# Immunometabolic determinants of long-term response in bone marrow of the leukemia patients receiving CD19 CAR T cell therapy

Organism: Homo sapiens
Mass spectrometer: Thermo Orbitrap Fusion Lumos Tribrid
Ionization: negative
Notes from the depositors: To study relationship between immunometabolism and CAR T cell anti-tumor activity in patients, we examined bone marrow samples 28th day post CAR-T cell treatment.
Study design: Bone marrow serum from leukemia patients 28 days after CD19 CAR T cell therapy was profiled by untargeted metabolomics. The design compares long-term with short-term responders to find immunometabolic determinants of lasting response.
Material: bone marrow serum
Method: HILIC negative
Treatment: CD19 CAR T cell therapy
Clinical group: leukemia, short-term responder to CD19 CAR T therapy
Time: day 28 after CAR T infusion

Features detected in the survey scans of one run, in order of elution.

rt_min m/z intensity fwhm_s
8.23 165.0193 7.0e5 6
8.23 121.0295 2.6e5 157
8.25 460.1677 2.2e5 3
8.25 132.0666 1.3e5 3
8.25 209.0431 8.0e4 3
8.25 314.9284 1.5e5 4
8.25 365.1356 1.1e5 3
8.26 341.1090 7.7e5 4
8.26 377.0857 3.3e5 3
8.26 401.1303 1.6e5 4
8.26 276.9429 1.0e5 4
8.26 404.1049 8.8e4 4
8.26 423.1127 7.6e4 3
8.26 336.9643 7.3e4 3
8.26 336.9099 6.6e4 4
8.28 245.0431 1.3e5 3
8.28 215.1149 1.1e5 3
8.30 215.0327 3.8e5 9
8.30 215.0649 1.8e5 5
8.30 166.9837 1.3e5 11
8.30 239.0773 1.2e5 3
8.31 156.0278 1.3e6 5
8.31 196.9943 1.0e6 11
8.31 154.9474 9.6e5 10
8.31 208.9346 7.8e5 13
8.31 121.0444 7.2e5 4
8.31 155.0018 5.5e5 41
8.31 116.9285 5.4e5 30
8.31 179.0561 5.2e5 6
8.31 117.0193 4.7e5 4
8.31 173.9575 4.4e5 7
8.31 247.9899 4.2e5 2
8.31 320.0341 3.9e5 5
8.31 303.0053 3.7e5 3
8.31 232.9790 3.5e5 9
8.31 250.9816 3.3e5 13
8.31 210.9314 3.1e5 13
8.31 286.9120 3.1e5 14
8.31 402.0373 3.0e5 5
8.31 174.9543 2.9e5 13
8.31 311.1688 2.1e5 32
8.31 194.9059 1.9e5 14
8.31 154.9656 1.9e5 4
8.31 238.0309 1.8e5 5
8.31 242.9840 1.6e5 3
8.31 171.0387 1.5e5 4
8.31 221.0307 1.5e5 6
8.31 252.9786 1.3e5 13
8.31 139.0262 1.2e5 12
8.31 178.9838 1.0e5 8
8.31 484.0405 1.0e5 5
8.31 293.1144 9.7e4 3
8.31 297.1530 9.1e4 14
8.31 197.9939 9.0e4 11
8.31 198.9907 8.6e4 13
8.31 264.9976 8.4e4 4
8.31 214.9685 7.8e4 8
8.31 417.0484 7.7e4 4
8.31 77.0545 7.5e4 4
8.31 209.9341 7.4e4 13
8.31 194.0490 7.0e4 2
8.31 156.9441 6.9e4 10
8.31 469.0297 6.9e4 12
8.31 335.0452 6.8e4 4
8.31 96.9601 6.6e4 4
8.32 305.0232 4.8e5 13
8.32 145.0142 4.5e5 4
8.32 101.0244 4.5e5 13
8.32 387.0264 2.9e5 12
8.32 351.1111 2.5e5 3
8.32 72.9931 2.4e5 75
8.32 325.1844 1.4e5 37
8.32 339.2000 8.4e4 15
8.33 331.0027 1.1e5 4
8.33 328.9590 9.0e4 13
8.33 235.9536 8.9e4 14
8.33 248.9993 2.5e5 4
8.33 166.9962 1.3e5 3
8.33 278.0005 7.8e4 14
8.34 415.1837 7.3e4 4
8.36 290.0882 3.9e5 4
8.36 372.0914 9.8e4 3
8.36 312.0702 8.1e4 3
8.36 440.9494 8.0e4 7
8.36 328.9980 6.5e4 10
8.37 259.1299 1.5e5 3
8.37 281.1120 1.0e5 3
8.38 358.9463 1.9e5 7
8.38 116.9724 1.3e5 13
8.39 256.9610 4.0e5 14
8.39 276.9429 1.8e5 7
8.39 292.9459 1.5e5 14
8.39 288.9089 1.3e5 14
8.39 334.9386 8.7e4 9
8.39 358.8919 7.4e4 6
8.40 224.0541 2.3e5 3
8.40 194.9887 1.7e5 8
8.40 236.9528 1.4e5 14
8.40 306.0572 1.1e5 3
8.40 184.0615 1.0e5 3
8.40 98.9719 9.4e4 8
8.40 286.9508 8.5e4 23
8.40 210.9691 7.1e4 7
8.40 123.9020 6.7e4 47
8.41 310.9021 1.7e5 8
8.41 336.9100 1.2e5 6
8.42 292.8916 3.7e5 7
8.42 254.9611 3.4e5 7
8.42 217.0030 3.1e5 15
8.42 314.9282 2.3e5 6
8.42 233.9243 2.1e5 16
8.42 112.9888 2.0e5 35
8.42 234.9213 1.7e5 26
8.42 236.9712 1.5e5 8
8.42 189.0881 1.4e5 3
8.42 336.9643 1.0e5 7
8.42 370.8689 8.2e4 7
8.42 418.9132 7.7e4 6
8.42 293.8911 7.3e4 7
8.42 171.0275 6.7e4 9
8.43 224.0234 1.6e5 4
8.43 246.0054 1.3e5 3
8.43 177.0404 1.2e5 4
8.43 396.9310 7.7e4 6
8.43 374.8948 7.2e4 6
8.43 232.0261 6.8e4 3
8.44 195.0887 3.5e5 4
8.44 238.0582 1.1e5 3
8.44 260.0401 1.1e5 3
8.44 246.0418 9.6e4 3
8.45 309.0682 3.4e5 2
8.45 164.0387 3.1e5 3
8.45 286.1021 1.3e5 2
8.45 150.0230 1.1e5 6
8.45 332.0899 1.1e5 2
8.45 343.0784 9.1e4 3
8.45 167.0438 7.6e4 2
8.45 203.1037 6.6e4 3
8.46 319.0271 8.2e5 2
8.46 74.0249 2.4e5 5
8.46 230.0394 1.9e5 2
8.46 363.1399 1.2e5 3
8.46 187.1088 9.9e4 3
8.47 75.0087 3.1e5 3
8.48 402.1649 9.3e5 3
8.48 121.0444 7.4e5 4
8.48 242.0800 5.6e5 3
8.48 316.1167 4.0e5 3
8.48 374.0426 2.3e5 3
8.48 77.0546 8.5e4 5
8.49 195.0449 1.0e6 3
8.49 291.1311 9.1e5 3
8.49 146.0589 6.6e5 4
8.49 117.0193 5.9e5 6
8.49 191.0198 5.7e5 3
8.49 109.0407 4.3e5 4
8.49 101.0720 4.3e5 3
8.49 296.9947 3.0e5 4
8.49 314.0213 2.6e5 3
8.49 84.0455 2.0e5 3
8.49 329.0870 1.8e5 4
8.49 171.0663 1.6e5 4
8.49 125.0357 1.2e5 4
8.49 493.1204 1.0e5 4
8.49 173.0091 1.0e5 4
8.49 82.0298 1.0e5 4
8.49 258.0618 9.7e4 4
8.49 475.1475 9.6e4 4
8.49 146.0696 8.7e4 2
8.49 114.0276 7.2e4 3
8.49 111.0088 6.7e4 4
8.50 73.0294 7.3e5 26
8.50 161.0092 1.7e5 4
8.50 265.0207 7.1e4 7
8.51 649.2166 1.7e5 5
8.51 162.0155 1.5e5 3
8.52 395.1161 3.8e5 3
8.52 203.0205 2.9e5 8
8.52 371.0716 1.8e5 6
8.52 163.0248 1.6e5 15
8.52 340.0675 1.5e5 3
8.52 205.0175 9.0e4 8
8.52 539.1234 6.9e4 3
8.53 319.0271 1.1e6 3
8.53 230.0395 2.0e5 5
8.53 356.1553 1.9e5 3
8.53 397.0046 1.1e5 5
8.53 378.9939 9.8e4 4
8.53 188.1041 5.4e5 3
8.53 440.1378 3.9e5 3
8.53 145.0978 1.7e5 3
8.54 487.1785 1.7e5 4
8.55 446.1520 3.2e5 3
8.55 399.1111 2.9e5 3
8.55 272.9946 2.7e5 3
8.55 354.0897 2.6e5 4
8.55 182.0126 1.6e5 4
8.55 358.0846 1.4e5 3
8.55 337.9674 1.2e5 5
8.55 279.9972 1.1e5 4
8.55 481.1144 7.6e4 3
8.55 344.1100 7.2e4 3
8.56 186.0384 8.0e5 4
8.56 189.0129 1.6e5 4
8.56 355.9780 1.6e5 4
8.56 279.0003 1.3e5 4
8.56 313.0632 1.1e5 3
8.57 268.0415 1.2e5 4
8.57 161.9940 1.0e5 4
8.57 320.0476 9.1e4 4
8.59 148.0615 1.9e5 3
8.59 309.0682 1.6e5 7
8.60 258.0707 7.0e5 4
8.61 299.0974 1.1e6 4
8.61 284.0987 3.9e5 4
8.61 99.0087 8.6e4 3
8.61 325.1254 1.7e5 3
8.61 453.1332 1.3e5 3
8.61 132.0432 8.1e4 4
8.61 125.0244 7.0e4 3
8.62 114.0196 7.6e5 4
8.62 311.1098 6.7e5 3
8.62 174.0408 6.1e5 3
8.62 161.0456 5.6e5 4
8.62 305.0115 4.4e5 5
8.62 87.0087 3.3e5 77
8.62 95.0251 2.6e5 4
8.62 295.0524 2.0e5 4
8.62 367.0849 1.9e5 3
8.62 118.0509 1.6e5 14
8.62 439.1175 1.6e5 3
8.62 293.0491 1.4e5 3
8.62 242.0518 1.2e5 3
8.62 381.1007 1.1e5 4
8.62 189.0049 1.1e5 4
8.62 111.0200 7.7e4 5
8.62 269.0879 7.0e4 3
8.63 216.0237 9.2e4 4
8.63 382.9889 8.9e4 5
8.63 246.9870 8.0e4 4
8.63 161.0567 7.9e4 4
8.63 377.0557 7.8e4 4
8.64 308.0988 3.6e5 4
8.64 473.1629 2.8e5 3
8.64 377.0858 2.1e5 3
8.64 188.0565 1.5e5 3
8.64 227.1038 1.5e5 18
8.64 221.0667 1.2e5 8
8.64 344.0148 7.3e4 2
8.64 341.1091 7.0e4 4
8.64 404.1050 6.8e4 5
8.65 167.9972 5.5e5 3
8.65 259.0128 2.0e5 3
8.65 329.1081 1.8e5 3
8.65 257.0756 1.4e5 3
8.65 189.9792 8.6e4 3
8.66 410.1273 1.0e5 3
8.66 173.0092 1.0e5 4
8.67 214.0486 9.0e5 2
8.67 328.1240 7.8e5 4
8.67 357.0830 3.8e5 3
8.67 372.1502 2.4e5 2
8.67 411.1269 1.0e5 3
8.67 301.1131 9.5e4 4
8.67 379.0649 7.9e4 3
8.67 370.0782 7.8e4 3
8.67 387.0571 7.5e4 3
8.67 525.2021 7.2e4 2
8.67 306.1420 6.8e4 3
8.68 227.1150 8.3e5 3
8.68 132.0859 6.1e5 3
8.68 348.0538 4.1e5 4
8.68 453.1696 2.1e5 3
8.68 568.2445 2.1e5 2
8.68 232.0470 1.9e5 4
8.68 157.0619 1.3e5 3
8.68 210.0650 8.7e4 3
8.68 259.0659 8.7e4 4
8.69 342.1396 3.5e5 4
8.69 338.0948 3.2e5 4
8.69 147.0299 1.8e5 4
8.69 162.0772 1.3e5 3
8.69 249.0970 1.1e5 4
8.69 196.0703 6.6e4 4
8.70 165.0405 2.8e5 14
8.70 420.0981 9.9e4 5
8.70 73.0296 6.0e5 2
8.70 325.1142 2.6e5 3
8.70 361.0908 1.6e5 2
8.72 129.0193 1.0e5 7
8.73 245.1143 1.6e5 3
8.73 267.0962 1.2e5 3
8.74 154.9474 5.3e5 9
8.74 196.9943 5.3e5 8
8.74 210.9314 2.8e5 8
8.74 96.9762 2.6e5 37
8.74 233.9243 2.2e5 8
8.74 232.9790 2.0e5 8
8.74 194.9059 1.4e5 11
8.74 146.9659 8.7e4 6
8.74 236.9528 7.6e4 6
8.74 252.9786 7.3e4 7
8.74 139.0262 6.7e4 16
8.75 208.9346 5.9e5 8
8.75 286.9119 3.2e5 7
8.75 254.9611 2.9e5 8
8.75 174.9541 2.5e5 8
8.75 115.0036 2.3e5 3
8.75 314.9281 2.1e5 7
8.75 250.9816 1.6e5 7
8.75 288.9089 1.4e5 7
8.75 194.9887 1.4e5 25
8.75 370.8689 8.4e4 7
8.75 205.0829 7.3e4 3
8.76 141.0218 1.4e5 37
8.76 235.9536 9.5e4 17
8.76 309.1079 8.3e4 4
8.77 254.9817 7.8e5 3
8.77 292.8915 4.0e5 8
8.77 256.9610 3.3e5 7
8.77 173.9575 2.1e5 9
8.77 234.9212 2.0e5 8
8.77 292.9459 1.7e5 7
8.77 156.9909 7.6e4 39
8.77 293.8912 7.3e4 8
8.77 276.9635 6.9e4 3
8.78 234.9758 5.8e5 37
8.78 142.0203 3.2e5 39
8.78 305.0232 2.2e5 8
8.78 223.0200 2.2e5 16
8.78 310.9022 1.7e5 7
8.78 382.1006 1.4e5 2
8.78 141.0202 1.4e5 36
8.78 98.9719 1.2e5 24
8.78 358.9462 1.2e5 7
8.78 387.0265 1.1e5 8
8.78 336.9099 9.2e4 7
8.78 336.9643 8.8e4 7
8.78 288.9467 7.4e4 8
8.78 299.0063 7.2e4 9
8.78 374.8948 6.9e4 6
8.78 334.9386 6.9e4 7
8.78 313.9311 6.9e4 8
8.78 116.9724 6.7e4 8
8.79 276.9429 1.3e5 13
8.79 267.0722 8.2e4 4
8.79 141.0233 7.8e4 38
8.79 127.0013 7.8e4 33
8.79 286.9508 1.1e5 18
8.79 396.1148 1.1e5 3
8.80 246.1095 7.7e4 3
8.82 287.0125 2.0e5 5
8.82 351.0052 1.0e5 3
8.83 269.0019 4.8e5 3
8.83 205.0094 3.1e5 4
8.83 139.0377 2.9e5 5
8.83 176.0441 2.5e5 6
8.83 203.0303 2.0e5 3
8.83 166.9837 1.8e5 18
8.83 256.0680 1.6e5 4
8.83 269.9837 1.6e5 3
8.83 152.0023 1.2e5 3
8.83 137.0584 1.2e5 3
8.83 285.0333 9.5e4 3
8.87 281.0271 8.1e4 3
8.88 250.0809 1.3e5 6
8.88 331.1138 1.3e5 9
8.88 286.9508 1.1e5 6
8.88 93.0458 9.9e4 18
8.88 168.0778 5.9e5 7
8.88 236.0653 3.7e5 10
8.88 343.0672 1.6e5 3
8.88 370.0870 1.5e5 4
8.88 286.9120 1.5e5 6
8.88 258.0472 1.4e5 10
8.88 365.0505 8.2e4 4
8.89 275.0385 3.6e5 4
8.89 409.0602 7.8e4 4
8.89 396.1148 7.2e4 3
8.90 508.7450 6.9e5 3
8.90 131.0462 3.2e5 3
8.90 210.9691 9.1e4 6
8.90 178.0721 7.3e4 3
8.90 175.0248 6.8e4 5
8.91 94.9806 3.2e5 46
8.91 138.9707 3.1e5 3
8.91 131.0350 2.1e5 19
8.91 267.0721 1.2e5 5
8.91 156.9975 1.1e5 35
8.91 253.0499 9.5e4 2
8.91 103.0037 8.3e4 17
8.92 617.7386 6.5e5 3
8.92 208.9346 3.8e5 6
8.92 310.0514 2.9e5 2
8.92 271.9985 2.0e5 17
8.92 210.9314 1.5e5 6
8.92 328.0276 1.0e5 6
8.92 235.9536 8.2e4 6
8.92 225.0186 7.4e4 2
8.94 257.1255 1.3e5 3
